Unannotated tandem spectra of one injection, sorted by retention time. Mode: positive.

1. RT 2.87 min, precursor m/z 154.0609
Mass & RA \\
117.9362 & 34 \\
131.9749 & 51 \\
154.0623 & 100 \\

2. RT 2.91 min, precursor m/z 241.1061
Mass & RA \\
99.0448 & 13 \\
112.0419 & 13 \\
121.8649 & 13 \\
123.1307 & 2 \\
151.1089 & 18 \\
152.9973 & 13 \\
161.0970 & 14 \\
163.0720 & 11 \\
165.0846 & 11 \\
173.0857 & 17 \\
176.9641 & 14 \\
195.0956 & 12 \\
206.1602 & 12 \\
221.0759 & 17 \\
225.1876 & 11 \\
239.0335 & 8 \\
241.1038 & 100 \\

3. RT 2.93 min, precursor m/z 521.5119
Mass & RA \\
133.0857 & 34 \\
191.0636 & 31 \\
219.0998 & 46 \\
267.1643 & 31 \\
283.8969 & 33 \\
403.2208 & 39 \\
442.4803 & 30 \\
454.1406 & 33 \\
489.0852 & 31 \\
491.6573 & 29 \\
499.0103 & 32 \\
507.9796 & 30 \\
512.7468 & 29 \\
518.7540 & 30 \\
518.9081 & 31 \\
519.1473 & 100 \\
519.2207 & 31 \\
519.7737 & 39 \\

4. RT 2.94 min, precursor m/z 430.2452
Mass & RA \\
80.8882 & 11 \\
129.1051 & 11 \\
144.0696 & 11 \\
156.9763 & 11 \\
159.0647 & 11 \\
177.0913 & 9 \\
182.0779 & 9 \\
207.9949 & 11 \\
216.1230 & 80 \\
219.0846 & 12 \\
237.0668 & 12 \\
242.1689 & 9 \\
267.1516 & 11 \\
272.1484 & 12 \\
335.0768 & 10 \\
370.8120 & 10 \\
412.7500 & 11 \\
430.2416 & 100 \\

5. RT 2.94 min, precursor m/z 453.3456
Mass & RA \\
120.0757 & 24 \\
166.0855 & 23 \\
181.0488 & 21 \\
205.0710 & 22 \\
209.1612 & 36 \\
211.1756 & 21 \\
227.1778 & 33 \\
322.2497 & 34 \\
333.8656 & 21 \\
340.2687 & 30 \\
340.3031 & 24 \\
350.1697 & 22 \\
355.9997 & 22 \\
366.0972 & 25 \\
376.8184 & 21 \\
409.2180 & 22 \\
451.2543 & 70 \\
453.3408 & 100 \\

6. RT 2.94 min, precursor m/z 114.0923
Mass & RA \\
86.0614 & 12 \\
114.0911 & 100 \\

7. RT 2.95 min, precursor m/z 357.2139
Mass & RA \\
159.0650 & 49 \\
171.1030 & 28 \\
199.9904 & 20 \\
202.1168 & 20 \\
218.0702 & 21 \\
227.1560 & 20 \\
250.1580 & 71 \\
276.1792 & 28 \\
295.1079 & 20 \\
321.2176 & 22 \\
333.0448 & 21 \\
336.1079 & 28 \\
346.1581 & 22 \\
346.2136 & 22 \\
347.1616 & 23 \\
355.1679 & 39 \\
355.1965 & 25 \\
357.2162 & 100 \\

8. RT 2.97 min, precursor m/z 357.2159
Mass & RA \\
101.0562 & 17 \\
143.0902 & 38 \\
158.0748 & 17 \\
159.1017 & 22 \\
201.0382 & 26 \\
202.1087 & 19 \\
212.1286 & 18 \\
221.1355 & 26 \\
226.0234 & 19 \\
233.8473 & 17 \\
250.1531 & 100 \\
250.9277 & 18 \\
303.1918 & 19 \\
316.0452 & 18 \\
333.1212 & 18 \\
348.1259 & 23 \\
355.1773 & 22 \\
357.2116 & 91 \\

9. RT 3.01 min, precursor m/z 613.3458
Mass & RA \\
118.0510 & 13 \\
181.0515 & 14 \\
182.0538 & 7 \\
182.0779 & 8 \\
251.0946 & 9 \\
267.1548 & 8 \\
281.0159 & 9 \\
294.7050 & 7 \\
367.1978 & 8 \\
419.6966 & 8 \\
440.2120 & 9 \\
486.1609 & 8 \\
496.0734 & 8 \\
501.5904 & 9 \\
556.7853 & 8 \\
590.9183 & 11 \\
611.6838 & 8 \\
613.3367 & 100 \\

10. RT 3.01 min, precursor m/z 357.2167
Mass & RA \\
127.9665 & 23 \\
135.1378 & 24 \\
143.0964 & 24 \\
159.0635 & 29 \\
167.0717 & 38 \\
202.1055 & 38 \\
216.1204 & 23 \\
217.1372 & 25 \\
245.1564 & 28 \\
250.1543 & 59 \\
263.1649 & 25 \\
273.1008 & 23 \\
304.0199 & 30 \\
310.1084 & 24 \\
311.0442 & 24 \\
311.0863 & 24 \\
355.1447 & 39 \\
357.2167 & 100 \\

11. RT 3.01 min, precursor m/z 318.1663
Mass & RA \\
134.9413 & 17 \\
159.0815 & 14 \\
177.0490 & 20 \\
178.9994 & 15 \\
188.0681 & 15 \\
189.1607 & 17 \\
192.0989 & 16 \\
207.0008 & 17 \\
212.0590 & 20 \\
222.2162 & 17 \\
228.0682 & 18 \\
233.0814 & 15 \\
234.0175 & 20 \\
296.0928 & 18 \\
297.0964 & 17 \\
298.1635 & 18 \\
316.1830 & 15 \\
318.1655 & 100 \\

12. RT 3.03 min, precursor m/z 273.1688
Mass & RA \\
80.8828 & 14 \\
149.1303 & 13 \\
161.9515 & 10 \\
165.1027 & 15 \\
181.0515 & 13 \\
210.0336 & 15 \\
215.1226 & 12 \\
219.0846 & 15 \\
220.1545 & 11 \\
222.0857 & 13 \\
223.0857 & 13 \\
244.1437 & 14 \\
252.1483 & 14 \\
253.0238 & 11 \\
254.2179 & 13 \\
257.9512 & 11 \\
271.1487 & 15 \\
273.1668 & 100 \\

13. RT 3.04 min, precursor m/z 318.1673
Mass & RA \\
111.0799 & 9 \\
168.1371 & 11 \\
177.1124 & 9 \\
193.1008 & 13 \\
199.1167 & 11 \\
202.0489 & 8 \\
226.8833 & 9 \\
238.1183 & 11 \\
245.0644 & 9 \\
250.1342 & 11 \\
252.9637 & 9 \\
267.1743 & 13 \\
279.0755 & 14 \\
285.2023 & 12 \\
289.2267 & 9 \\
300.1620 & 9 \\
306.8980 & 10 \\
318.1642 & 100 \\

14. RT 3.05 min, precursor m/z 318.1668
Mass & RA \\
102.0644 & 15 \\
124.9939 & 18 \\
171.0745 & 17 \\
181.0542 & 20 \\
187.0576 & 22 \\
199.9146 & 15 \\
200.1171 & 21 \\
201.0843 & 18 \\
209.0836 & 19 \\
211.0928 & 19 \\
219.0141 & 15 \\
221.0970 & 15 \\
229.1358 & 16 \\
265.1659 & 20 \\
279.1089 & 16 \\
284.0716 & 16 \\
294.1556 & 18 \\
318.1682 & 100 \\

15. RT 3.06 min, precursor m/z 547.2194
Mass & RA \\
166.0869 & 11 \\
183.0965 & 12 \\
191.1134 & 12 \\
220.0661 & 11 \\
233.0754 & 11 \\
249.0943 & 11 \\
252.1263 & 11 \\
266.1709 & 11 \\
272.1026 & 14 \\
282.0940 & 13 \\
305.1411 & 11 \\
315.1689 & 11 \\
389.1095 & 12 \\
459.1734 & 13 \\
495.3783 & 17 \\
527.0001 & 12 \\
544.1865 & 12 \\
547.2129 & 100 \\

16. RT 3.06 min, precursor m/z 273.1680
Mass & RA \\
75.0241 & 16 \\
121.0213 & 17 \\
158.9963 & 19 \\
182.0833 & 25 \\
191.0584 & 23 \\
193.1590 & 17 \\
213.1030 & 17 \\
215.0848 & 27 \\
221.0497 & 25 \\
229.1207 & 25 \\
233.0450 & 16 \\
237.1527 & 18 \\
246.1555 & 27 \\
255.1703 & 17 \\
261.0463 & 17 \\
261.1170 & 20 \\
271.1487 & 34 \\
273.1651 & 100 \\

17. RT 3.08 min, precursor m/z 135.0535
Mass & RA \\
76.6957 & 25 \\
115.0046 & 8 \\
135.0522 & 100 \\

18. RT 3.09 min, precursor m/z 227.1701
Mass & RA \\
109.1017 & 70 \\
124.0795 & 27 \\
125.0973 & 53 \\
127.1109 & 100 \\
133.0948 & 29 \\
147.0514 & 33 \\
151.1095 & 31 \\
162.0048 & 29 \\
162.0630 & 29 \\
186.0797 & 29 \\
186.9543 & 52 \\
186.9924 & 33 \\
209.1549 & 35 \\
211.1680 & 29 \\
214.0858 & 36 \\
216.0862 & 33 \\
221.0379 & 31 \\
227.1708 & 49 \\

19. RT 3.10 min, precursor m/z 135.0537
Mass & RA \\
107.0880 & 16 \\
135.0550 & 100 \\

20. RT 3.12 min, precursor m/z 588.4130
Mass & RA \\
133.1040 & 3 \\
235.0715 & 3 \\
250.1091 & 3 \\
293.2080 & 3 \\
297.0724 & 4 \\
304.0963 & 3 \\
305.0612 & 3 \\
305.1515 & 3 \\
309.1590 & 4 \\
319.0931 & 3 \\
368.3269 & 3 \\
447.2673 & 4 \\
463.2781 & 3 \\
487.6619 & 3 \\
572.4038 & 3 \\
576.6036 & 3 \\
584.9867 & 3 \\
588.4092 & 100 \\

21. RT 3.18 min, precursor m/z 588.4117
Mass & RA \\
131.0515 & 18 \\
167.0713 & 19 \\
182.0485 & 21 \\
188.1010 & 22 \\
247.9969 & 18 \\
260.1024 & 19 \\
291.0665 & 18 \\
313.0048 & 25 \\
323.1527 & 19 \\
364.0378 & 19 \\
370.1615 & 19 \\
412.1888 & 20 \\
432.7455 & 22 \\
435.1568 & 19 \\
495.1969 & 24 \\
543.7505 & 19 \\
583.7898 & 23 \\
588.4105 & 100 \\

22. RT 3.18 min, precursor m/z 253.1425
Mass & RA \\
113.0634 & 31 \\
159.0816 & 17 \\
159.1217 & 21 \\
188.1201 & 23 \\
193.0789 & 19 \\
198.9316 & 23 \\
207.0954 & 26 \\
207.1383 & 19 \\
209.0836 & 26 \\
211.1016 & 21 \\
213.9239 & 22 \\
217.1198 & 20 \\
217.1520 & 30 \\
218.1173 & 22 \\
229.0184 & 28 \\
234.9496 & 26 \\
235.1753 & 20 \\
253.1409 & 100 \\

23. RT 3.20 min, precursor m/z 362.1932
Mass & RA \\
87.0417 & 12 \\
88.0280 & 10 \\
102.0624 & 11 \\
133.0858 & 23 \\
155.0990 & 33 \\
166.0934 & 13 \\
177.1140 & 23 \\
181.0972 & 11 \\
232.0853 & 13 \\
234.9894 & 10 \\
284.1021 & 13 \\
319.0970 & 11 \\
327.2200 & 12 \\
337.2214 & 13 \\
351.0602 & 10 \\
353.7409 & 12 \\
354.2648 & 10 \\
362.1902 & 100 \\

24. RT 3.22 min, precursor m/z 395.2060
Mass & RA \\
124.0375 & 33 \\
198.0771 & 34 \\
209.1137 & 32 \\
211.0959 & 85 \\
237.8119 & 39 \\
267.0642 & 40 \\
291.0803 & 32 \\
307.1912 & 32 \\
334.1786 & 39 \\
357.1118 & 33 \\
359.1141 & 33 \\
368.2090 & 39 \\
370.1798 & 44 \\
393.1873 & 56 \\
393.2106 & 43 \\
393.2213 & 71 \\
393.2598 & 51 \\
395.2017 & 100 \\

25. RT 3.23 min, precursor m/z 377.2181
Mass & RA \\
87.1030 & 34 \\
103.0373 & 60 \\
167.0740 & 34 \\
170.0123 & 36 \\
171.1046 & 88 \\
188.1556 & 31 \\
189.1095 & 100 \\
193.0458 & 42 \\
209.1729 & 32 \\
245.0766 & 28 \\
248.1382 & 51 \\
271.1555 & 43 \\
297.1687 & 29 \\
301.1039 & 29 \\
362.2151 & 61 \\
363.1620 & 41 \\
375.1282 & 47 \\
375.1421 & 36 \\

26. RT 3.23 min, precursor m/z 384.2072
Mass & RA \\
88.0466 & 12 \\
133.0858 & 12 \\
177.0624 & 12 \\
177.1206 & 12 \\
193.0845 & 14 \\
197.0735 & 11 \\
211.0930 & 12 \\
250.1629 & 12 \\
285.1657 & 13 \\
291.0226 & 12 \\
303.1678 & 14 \\
305.0823 & 15 \\
326.1259 & 12 \\
354.2386 & 14 \\
362.1810 & 12 \\
368.1861 & 13 \\
373.7135 & 12 \\
384.2048 & 100 \\

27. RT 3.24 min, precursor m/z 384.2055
Mass & RA \\
95.0521 & 16 \\
109.0685 & 13 \\
127.0749 & 15 \\
133.0865 & 14 \\
149.1621 & 15 \\
161.0948 & 12 \\
167.0714 & 15 \\
173.0992 & 12 \\
221.1090 & 12 \\
235.1296 & 13 \\
246.0807 & 14 \\
267.7829 & 12 \\
273.0616 & 13 \\
325.1689 & 15 \\
327.1084 & 18 \\
327.2343 & 14 \\
382.2393 & 14 \\
384.2021 & 100 \\

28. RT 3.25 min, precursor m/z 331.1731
Mass & RA \\
120.0671 & 33 \\
151.0945 & 29 \\
171.0902 & 29 \\
184.1315 & 29 \\
190.1167 & 32 \\
193.1232 & 30 \\
202.1087 & 64 \\
217.8157 & 36 \\
227.0603 & 27 \\
243.1474 & 40 \\
250.1471 & 31 \\
261.8341 & 35 \\
273.1700 & 42 \\
275.0107 & 29 \\
304.7107 & 39 \\
311.1462 & 32 \\
312.6637 & 36 \\
331.1747 & 100 \\

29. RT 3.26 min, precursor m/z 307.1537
Mass & RA \\
117.0742 & 19 \\
139.0243 & 18 \\
158.1124 & 20 \\
189.0460 & 20 \\
195.0989 & 17 \\
211.0931 & 21 \\
239.0556 & 21 \\
245.0585 & 18 \\
246.7989 & 27 \\
271.0965 & 17 \\
278.1430 & 18 \\
285.0649 & 20 \\
289.1392 & 17 \\
291.1311 & 77 \\
296.0760 & 19 \\
305.1122 & 25 \\
305.1622 & 17 \\
307.1548 & 100 \\

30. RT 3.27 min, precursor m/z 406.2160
Mass & RA \\
143.0847 & 18 \\
169.0619 & 18 \\
174.1055 & 19 \\
177.0518 & 18 \\
205.0522 & 20 \\
220.0161 & 15 \\
233.0806 & 19 \\
258.0602 & 15 \\
264.0758 & 16 \\
273.1471 & 15 \\
313.1492 & 17 \\
324.1189 & 14 \\
331.1243 & 16 \\
346.8841 & 18 \\
375.7155 & 19 \\
388.2001 & 16 \\
403.7171 & 32 \\
406.2148 & 100 \\

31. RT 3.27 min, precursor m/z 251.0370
Mass & RA \\
101.0663 & 55 \\
109.0291 & 97 \\
147.1190 & 38 \\
156.9963 & 37 \\
193.0900 & 43 \\
197.0846 & 32 \\
197.1824 & 57 \\
202.1001 & 50 \\
207.0995 & 42 \\
219.0495 & 50 \\
232.0686 & 35 \\
232.9299 & 31 \\
233.1393 & 28 \\
251.0372 & 100 \\

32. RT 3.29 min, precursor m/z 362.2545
Mass & RA \\
126.0346 & 52 \\
134.1041 & 48 \\
135.1148 & 44 \\
152.1059 & 44 \\
201.1258 & 50 \\
215.1353 & 50 \\
221.1392 & 51 \\
230.1382 & 50 \\
232.0777 & 57 \\
236.1555 & 50 \\
306.0712 & 46 \\
318.1988 & 44 \\
320.7227 & 50 \\
326.2298 & 100 \\
327.2387 & 48 \\
345.2118 & 50 \\
345.2488 & 44 \\
360.1588 & 56 \\

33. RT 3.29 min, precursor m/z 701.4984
Mass & RA \\
137.0626 & 9 \\
165.0697 & 7 \\
175.0778 & 8 \\
248.1223 & 8 \\
274.1571 & 9 \\
303.0673 & 8 \\
306.9785 & 8 \\
331.1460 & 8 \\
341.0341 & 8 \\
367.2364 & 8 \\
384.1237 & 8 \\
389.1529 & 8 \\
531.1544 & 8 \\
532.7139 & 11 \\
559.7041 & 9 \\
674.3290 & 8 \\
696.9667 & 8 \\
701.4906 & 100 \\

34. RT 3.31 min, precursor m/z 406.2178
Mass & RA \\
89.0591 & 19 \\
103.0392 & 10 \\
110.0365 & 10 \\
155.0987 & 12 \\
170.1523 & 12 \\
177.1106 & 10 \\
177.1210 & 13 \\
181.0676 & 11 \\
188.1010 & 22 \\
206.0720 & 10 \\
225.1432 & 12 \\
299.1638 & 10 \\
315.7023 & 10 \\
338.0763 & 11 \\
345.1525 & 10 \\
366.6685 & 10 \\
389.2115 & 11 \\
406.2175 & 100 \\

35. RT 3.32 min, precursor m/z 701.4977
Mass & RA \\
181.0532 & 23 \\
270.1279 & 20 \\
465.2753 & 29 \\
484.0278 & 24 \\
487.0473 & 22 \\
531.0486 & 18 \\
549.2928 & 21 \\
555.4864 & 25 \\
561.9316 & 21 \\
673.5283 & 19 \\
683.1787 & 25 \\
686.7808 & 31 \\
695.0931 & 25 \\
696.6303 & 19 \\
697.9905 & 19 \\
699.1754 & 22 \\
699.8729 & 20 \\
701.4916 & 100 \\

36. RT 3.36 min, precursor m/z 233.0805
Mass & RA \\
105.0701 & 7 \\
106.0345 & 11 \\
116.1035 & 11 \\
134.1179 & 10 \\
149.0407 & 6 \\
167.0688 & 7 \\
191.9365 & 7 \\
201.0694 & 6 \\
202.0661 & 5 \\
206.2320 & 7 \\
227.1203 & 15 \\
233.0774 & 100 \\

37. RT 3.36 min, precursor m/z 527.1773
Mass & RA \\
105.0701 & 8 \\
181.0509 & 100 \\
182.0459 & 12 \\
183.0563 & 18 \\
184.0668 & 9 \\
185.0839 & 7 \\
275.0701 & 9 \\
303.1019 & 8 \\
343.1032 & 12 \\
352.0969 & 10 \\
413.2962 & 8 \\
433.1223 & 8 \\
451.1880 & 9 \\
482.1964 & 8 \\
500.2555 & 8 \\
511.3258 & 10 \\
525.2502 & 10 \\
525.2965 & 15 \\

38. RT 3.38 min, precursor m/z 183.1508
Mass & RA \\
156.1399 & 98 \\
157.1412 & 11 \\
159.9681 & 6 \\
183.1511 & 100 \\

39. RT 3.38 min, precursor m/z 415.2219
Mass & RA \\
135.0825 & 13 \\
149.0261 & 14 \\
157.1037 & 15 \\
166.0916 & 29 \\
188.0984 & 14 \\
191.1191 & 13 \\
206.1093 & 13 \\
210.1175 & 13 \\
233.0807 & 100 \\
233.1170 & 18 \\
234.0856 & 14 \\
235.0834 & 14 \\
257.1313 & 13 \\
268.1346 & 14 \\
272.1357 & 17 \\
316.9017 & 14 \\
413.3388 & 13 \\
413.6999 & 16 \\

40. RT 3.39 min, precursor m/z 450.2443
Mass & RA \\
105.0334 & 9 \\
125.0986 & 8 \\
177.1101 & 8 \\
203.0966 & 10 \\
232.1292 & 8 \\
254.1485 & 8 \\
267.1243 & 7 \\
267.1533 & 11 \\
295.1938 & 9 \\
300.8969 & 9 \\
306.1602 & 8 \\
363.1090 & 10 \\
406.1185 & 9 \\
424.6787 & 9 \\
426.1883 & 9 \\
439.7402 & 8 \\
448.2442 & 7 \\
450.2457 & 100 \\

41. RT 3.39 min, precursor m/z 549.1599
Mass & RA \\
179.0023 & 18 \\
201.0074 & 23 \\
211.1075 & 19 \\
226.0904 & 22 \\
269.0962 & 18 \\
298.1330 & 17 \\
301.1212 & 26 \\
346.1844 & 18 \\
367.2136 & 17 \\
383.1889 & 18 \\
450.2381 & 19 \\
513.6718 & 17 \\
517.7095 & 19 \\
520.0064 & 20 \\
529.7344 & 22 \\
537.7479 & 18 \\
546.3233 & 17 \\
549.1549 & 100 \\

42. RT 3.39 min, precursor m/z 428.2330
Mass & RA \\
89.0592 & 59 \\
97.0658 & 32 \\
102.0661 & 62 \\
124.0774 & 32 \\
133.0887 & 49 \\
150.9846 & 34 \\
155.0909 & 35 \\
177.1127 & 61 \\
185.1234 & 31 \\
199.1236 & 30 \\
232.0565 & 26 \\
247.0927 & 27 \\
336.0865 & 26 \\
351.2094 & 29 \\
354.0889 & 34 \\
413.2397 & 33 \\
417.7559 & 31 \\
428.2321 & 100 \\

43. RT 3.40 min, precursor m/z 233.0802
Mass & RA \\
111.1451 & 8 \\
126.1016 & 14 \\
185.1857 & 15 \\
212.0941 & 11 \\
217.1698 & 8 \\
223.1099 & 16 \\
233.0774 & 100 \\

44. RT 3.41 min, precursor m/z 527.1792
Mass & RA \\
100.0770 & 17 \\
145.0566 & 19 \\
165.0953 & 17 \\
181.0488 & 100 \\
182.0487 & 18 \\
185.0861 & 15 \\
236.9540 & 17 \\
300.8763 & 19 \\
319.1327 & 15 \\
433.1640 & 17 \\
454.4386 & 15 \\
454.7227 & 17 \\
455.1003 & 15 \\
520.7869 & 15 \\
521.2273 & 18 \\
524.3469 & 15 \\
524.7432 & 16 \\
525.2725 & 16 \\

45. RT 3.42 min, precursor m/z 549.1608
Mass & RA \\
207.0699 & 29 \\
215.1405 & 36 \\
221.1298 & 41 \\
259.0805 & 32 \\
275.0142 & 33 \\
280.0204 & 42 \\
292.7013 & 37 \\
306.8149 & 32 \\
309.0940 & 36 \\
323.0673 & 35 \\
416.1316 & 29 \\
467.3115 & 34 \\
537.0242 & 39 \\
546.3467 & 31 \\
546.8768 & 32 \\
546.9885 & 33 \\
547.2211 & 33 \\
549.1531 & 100 \\

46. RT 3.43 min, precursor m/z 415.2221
Mass & RA \\
95.0793 & 13 \\
209.1671 & 15 \\
212.1432 & 13 \\
232.9298 & 16 \\
233.0791 & 100 \\
237.8762 & 13 \\
289.0715 & 14 \\
307.1492 & 14 \\
308.1364 & 14 \\
347.1916 & 14 \\
361.8781 & 16 \\
374.1749 & 16 \\
395.1037 & 14 \\
395.1314 & 14 \\
404.2327 & 16 \\
412.7908 & 14 \\
413.1748 & 17 \\
413.2173 & 25 \\

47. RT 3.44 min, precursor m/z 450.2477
Mass & RA \\
89.0594 & 21 \\
93.0404 & 12 \\
133.0835 & 22 \\
153.0739 & 11 \\
155.1008 & 13 \\
177.1138 & 22 \\
187.1121 & 13 \\
195.0433 & 14 \\
217.1052 & 13 \\
243.0389 & 11 \\
243.1660 & 13 \\
260.0320 & 11 \\
267.1096 & 16 \\
268.1605 & 14 \\
284.1522 & 12 \\
285.1141 & 18 \\
314.1741 & 11 \\
450.2435 & 100 \\

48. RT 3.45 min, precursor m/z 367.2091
Mass & RA \\
89.0591 & 30 \\
105.0680 & 36 \\
115.9535 & 28 \\
121.0367 & 30 \\
153.0984 & 29 \\
181.0570 & 27 \\
183.1535 & 43 \\
184.1530 & 29 \\
211.9809 & 36 \\
250.1313 & 32 \\
251.1181 & 33 \\
255.1544 & 31 \\
289.1661 & 32 \\
296.8429 & 28 \\
309.1641 & 41 \\
337.1737 & 30 \\
365.1500 & 47 \\
367.2058 & 100 \\

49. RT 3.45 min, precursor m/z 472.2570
Mass & RA \\
197.1292 & 14 \\
247.0957 & 16 \\
256.0702 & 13 \\
260.0800 & 15 \\
272.1617 & 13 \\
275.1524 & 14 \\
315.1160 & 14 \\
320.1849 & 13 \\
341.1113 & 13 \\
349.7198 & 15 \\
361.1595 & 14 \\
375.0486 & 13 \\
387.1817 & 14 \\
388.1842 & 13 \\
442.5438 & 13 \\
461.2601 & 14 \\
461.7684 & 13 \\
472.2569 & 100 \\

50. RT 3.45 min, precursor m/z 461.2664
Mass & RA \\
86.9730 & 50 \\
133.0835 & 77 \\
133.1086 & 48 \\
144.0807 & 47 \\
153.0812 & 44 \\
210.1173 & 57 \\
217.0817 & 48 \\
232.1328 & 50 \\
254.1427 & 100 \\
276.1529 & 53 \\
278.0500 & 49 \\
281.2162 & 50 \\
386.2509 & 47 \\
388.1881 & 49 \\
402.9819 & 56 \\
406.2144 & 45 \\
459.2332 & 48 \\
461.2659 & 45 \\

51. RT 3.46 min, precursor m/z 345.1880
Mass & RA \\
79.0210 & 46 \\
115.0942 & 29 \\
133.1017 & 29 \\
136.0550 & 28 \\
139.1063 & 30 \\
205.1281 & 30 \\
211.1189 & 31 \\
227.0602 & 41 \\
229.0696 & 29 \\
238.1062 & 31 \\
253.1537 & 30 \\
271.0997 & 31 \\
273.1652 & 33 \\
280.2332 & 31 \\
285.0681 & 31 \\
295.0808 & 31 \\
321.0859 & 28 \\
345.1880 & 100 \\

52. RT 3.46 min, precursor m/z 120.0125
Mass & RA \\
104.7156 & 26 \\
110.3079 & 3 \\
120.0126 & 100 \\

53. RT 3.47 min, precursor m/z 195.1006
Mass & RA \\
83.0635 & 24 \\
113.9406 & 29 \\
133.0627 & 22 \\
134.1063 & 34 \\
135.0546 & 26 \\
136.0738 & 27 \\
150.0182 & 28 \\
150.0475 & 30 \\
152.0837 & 20 \\
173.0676 & 32 \\
191.0254 & 16 \\
195.0992 & 100 \\

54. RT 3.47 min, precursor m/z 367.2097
Mass & RA \\
153.0369 & 17 \\
156.1452 & 19 \\
177.1205 & 26 \\
193.1202 & 18 \\
195.1015 & 17 \\
196.0973 & 18 \\
211.1362 & 16 \\
219.0582 & 17 \\
220.0661 & 19 \\
251.1243 & 36 \\
289.7819 & 26 \\
305.1654 & 17 \\
319.1393 & 21 \\
336.7391 & 21 \\
349.1657 & 24 \\
349.2266 & 20 \\
365.1920 & 19 \\
367.2085 & 100 \\

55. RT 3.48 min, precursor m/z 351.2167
Mass & RA \\
133.0856 & 27 \\
143.0917 & 28 \\
159.0816 & 25 \\
178.0985 & 35 \\
195.0598 & 29 \\
207.0553 & 28 \\
215.0994 & 29 \\
228.0382 & 28 \\
235.0837 & 27 \\
288.0949 & 30 \\
301.0933 & 33 \\
305.1620 & 31 \\
309.1401 & 28 \\
337.2612 & 26 \\
345.2485 & 44 \\
349.1624 & 28 \\
349.1910 & 47 \\
351.2146 & 100 \\

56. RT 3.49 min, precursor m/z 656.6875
Mass & RA \\
181.0576 & 40 \\
186.1217 & 42 \\
199.0494 & 40 \\
204.0726 & 35 \\
215.1431 & 39 \\
229.0725 & 37 \\
305.0438 & 39 \\
312.1502 & 35 \\
351.1754 & 38 \\
403.9046 & 37 \\
429.2481 & 40 \\
512.2433 & 40 \\
539.3211 & 40 \\
550.9860 & 40 \\
557.7667 & 39 \\
612.9814 & 45 \\
613.0140 & 37 \\
656.6825 & 100 \\

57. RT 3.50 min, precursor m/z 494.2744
Mass & RA \\
99.0587 & 13 \\
165.0617 & 13 \\
171.1107 & 13 \\
179.0711 & 24 \\
217.0843 & 14 \\
237.1157 & 13 \\
241.2002 & 13 \\
269.0304 & 13 \\
279.1219 & 13 \\
352.1560 & 14 \\
408.4818 & 16 \\
412.1156 & 15 \\
433.2374 & 13 \\
437.2664 & 15 \\
453.4841 & 18 \\
484.2766 & 21 \\
491.3281 & 13 \\
494.2723 & 100 \\

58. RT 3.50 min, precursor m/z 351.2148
Mass & RA \\
104.0692 & 19 \\
109.0974 & 19 \\
151.0405 & 20 \\
165.0898 & 18 \\
187.1091 & 19 \\
194.9180 & 18 \\
222.0441 & 20 \\
225.0684 & 21 \\
225.1549 & 23 \\
237.0361 & 19 \\
259.0255 & 18 \\
295.0941 & 18 \\
314.1983 & 19 \\
315.1509 & 19 \\
333.1604 & 20 \\
340.3286 & 19 \\
349.1954 & 22 \\
351.2134 & 100 \\

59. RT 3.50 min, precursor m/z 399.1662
Mass & RA \\
103.0391 & 52 \\
113.1309 & 53 \\
148.1119 & 51 \\
149.1302 & 59 \\
174.0605 & 54 \\
186.0903 & 60 \\
198.1467 & 57 \\
215.1400 & 56 \\
231.1299 & 100 \\
248.0905 & 61 \\
249.1599 & 67 \\
339.0933 & 52 \\
346.0986 & 53 \\
349.1711 & 51 \\
360.1468 & 54 \\
396.6622 & 55 \\
397.1556 & 55 \\
397.1884 & 92 \\

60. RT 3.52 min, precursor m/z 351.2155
Mass & RA \\
127.0814 & 9 \\
135.0429 & 9 \\
139.1812 & 10 \\
163.0822 & 10 \\
208.0636 & 9 \\
235.0918 & 8 \\
237.1432 & 9 \\
241.1600 & 8 \\
252.0912 & 8 \\
265.9758 & 8 \\
272.1120 & 9 \\
291.1034 & 9 \\
292.1427 & 8 \\
293.1293 & 9 \\
331.1489 & 11 \\
333.1830 & 8 \\
349.1641 & 12 \\
351.2143 & 100 \\

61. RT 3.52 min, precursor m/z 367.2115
Mass & RA \\
183.1043 & 43 \\
193.0868 & 46 \\
194.1255 & 52 \\
197.0758 & 41 \\
209.1667 & 61 \\
230.9968 & 42 \\
244.1466 & 42 \\
251.1220 & 66 \\
252.1796 & 46 \\
255.9966 & 39 \\
274.0150 & 56 \\
281.1857 & 50 \\
290.8930 & 43 \\
293.1464 & 45 \\
301.2171 & 52 \\
332.1993 & 51 \\
365.1942 & 87 \\
367.2087 & 100 \\

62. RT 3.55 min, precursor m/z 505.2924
Mass & RA \\
123.0932 & 59 \\
133.0910 & 77 \\
188.1089 & 88 \\
210.1176 & 100 \\
214.1377 & 80 \\
224.8894 & 74 \\
227.0690 & 82 \\
232.1227 & 88 \\
283.1753 & 73 \\
289.0779 & 68 \\
298.1667 & 80 \\
358.9363 & 76 \\
415.2386 & 62 \\
417.2227 & 76 \\
433.2334 & 72 \\
487.8811 & 68 \\
502.2585 & 80 \\
503.5831 & 85 \\

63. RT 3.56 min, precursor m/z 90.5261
Mass & RA \\
79.0178 & 46 \\
88.0228 & 100 \\

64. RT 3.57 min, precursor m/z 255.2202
Mass & RA \\
81.0690 & 17 \\
95.0831 & 21 \\
97.0637 & 15 \\
98.0931 & 16 \\
123.1232 & 42 \\
154.1534 & 16 \\
181.1558 & 25 \\
189.0267 & 24 \\
189.0786 & 17 \\
201.0437 & 20 \\
208.9713 & 23 \\
213.9690 & 17 \\
221.1146 & 12 \\
237.1373 & 13 \\
237.2292 & 23 \\
247.0861 & 13 \\
252.9416 & 14 \\
255.2204 & 100 \\

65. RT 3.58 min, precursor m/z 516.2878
Mass & RA \\
143.1083 & 27 \\
146.0834 & 37 \\
155.0734 & 34 \\
175.1302 & 36 \\
177.1186 & 31 \\
209.1324 & 31 \\
287.1806 & 27 \\
309.1284 & 28 \\
341.2504 & 25 \\
360.0526 & 30 \\
378.1786 & 30 \\
438.2320 & 27 \\
461.4646 & 34 \\
472.2680 & 25 \\
493.0833 & 25 \\
513.5538 & 25 \\
514.2662 & 27 \\
516.2807 & 100 \\

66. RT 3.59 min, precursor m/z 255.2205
Mass & RA \\
116.8763 & 21 \\
121.1001 & 17 \\
123.1161 & 23 \\
134.0580 & 20 \\
154.1560 & 17 \\
157.0761 & 18 \\
161.1048 & 29 \\
169.0127 & 18 \\
205.0113 & 23 \\
207.7886 & 23 \\
209.1670 & 21 \\
212.1576 & 21 \\
218.9229 & 21 \\
237.9436 & 18 \\
238.1492 & 19 \\
238.2165 & 21 \\
245.2016 & 26 \\
255.2194 & 100 \\

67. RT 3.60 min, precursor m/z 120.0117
Mass & RA \\
92.0474 & 22 \\
93.0711 & 35 \\
108.0386 & 48 \\
120.0138 & 100 \\

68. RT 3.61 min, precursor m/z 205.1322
Mass & RA \\
99.1103 & 14 \\
148.0565 & 15 \\
162.8540 & 14 \\
178.1201 & 16 \\
193.0928 & 11 \\
196.1336 & 12 \\
199.0944 & 9 \\
205.1314 & 100 \\

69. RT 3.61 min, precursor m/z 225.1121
Mass & RA \\
94.0426 & 18 \\
97.0599 & 21 \\
98.1011 & 17 \\
119.9626 & 19 \\
136.0318 & 17 \\
143.9495 & 16 \\
153.1354 & 18 \\
160.9881 & 16 \\
164.0771 & 20 \\
178.0748 & 21 \\
179.9775 & 15 \\
183.0643 & 16 \\
184.9772 & 18 \\
201.0186 & 15 \\
202.9803 & 18 \\
208.1345 & 21 \\
214.0798 & 24 \\
225.1105 & 100 \\

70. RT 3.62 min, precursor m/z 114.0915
Mass & RA \\
86.0602 & 35 \\
114.0920 & 100 \\

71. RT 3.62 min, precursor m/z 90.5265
Mass & RA \\
79.0175 & 25 \\
88.0223 & 100 \\
88.5287 & 25 \\

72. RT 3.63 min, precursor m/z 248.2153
Mass & RA \\
98.9757 & 49 \\
130.1515 & 49 \\
135.0500 & 66 \\
136.0597 & 39 \\
140.1404 & 53 \\
150.0646 & 56 \\
153.0591 & 37 \\
155.0414 & 61 \\
164.9215 & 63 \\
165.1438 & 40 \\
175.0778 & 37 \\
200.9678 & 53 \\
229.0848 & 40 \\
229.1540 & 32 \\
233.0543 & 54 \\
248.2122 & 100 \\

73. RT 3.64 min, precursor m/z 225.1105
Mass & RA \\
97.9731 & 33 \\
114.0893 & 25 \\
127.0771 & 23 \\
158.0423 & 36 \\
160.9433 & 23 \\
177.0888 & 26 \\
181.0810 & 23 \\
184.9717 & 19 \\
184.9907 & 30 \\
185.0962 & 20 \\
186.1041 & 40 \\
189.8316 & 21 \\
204.0101 & 21 \\
205.0398 & 23 \\
207.0515 & 19 \\
210.1779 & 29 \\
212.0997 & 27 \\
225.1127 & 100 \\

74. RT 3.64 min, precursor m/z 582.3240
Mass & RA \\
114.0935 & 30 \\
167.0687 & 30 \\
176.0950 & 32 \\
187.0686 & 35 \\
210.1202 & 39 \\
229.0666 & 33 \\
263.0779 & 36 \\
301.1244 & 34 \\
342.6924 & 35 \\
347.1618 & 31 \\
488.4354 & 33 \\
514.8260 & 32 \\
517.9173 & 33 \\
552.2941 & 32 \\
559.3228 & 31 \\
562.0353 & 30 \\
580.6943 & 33 \\
582.3221 & 100 \\

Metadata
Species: Homo sapiens
Acquired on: maXis
Extract: ethanol-water (1:1)
Method: C18 reverse phase, ESI positive, maXis
Material: hand skin swab
Clinical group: healthy
Title: Trace detection of skin molecules on objects Volunteers 1-11 MS/MS Data
Repository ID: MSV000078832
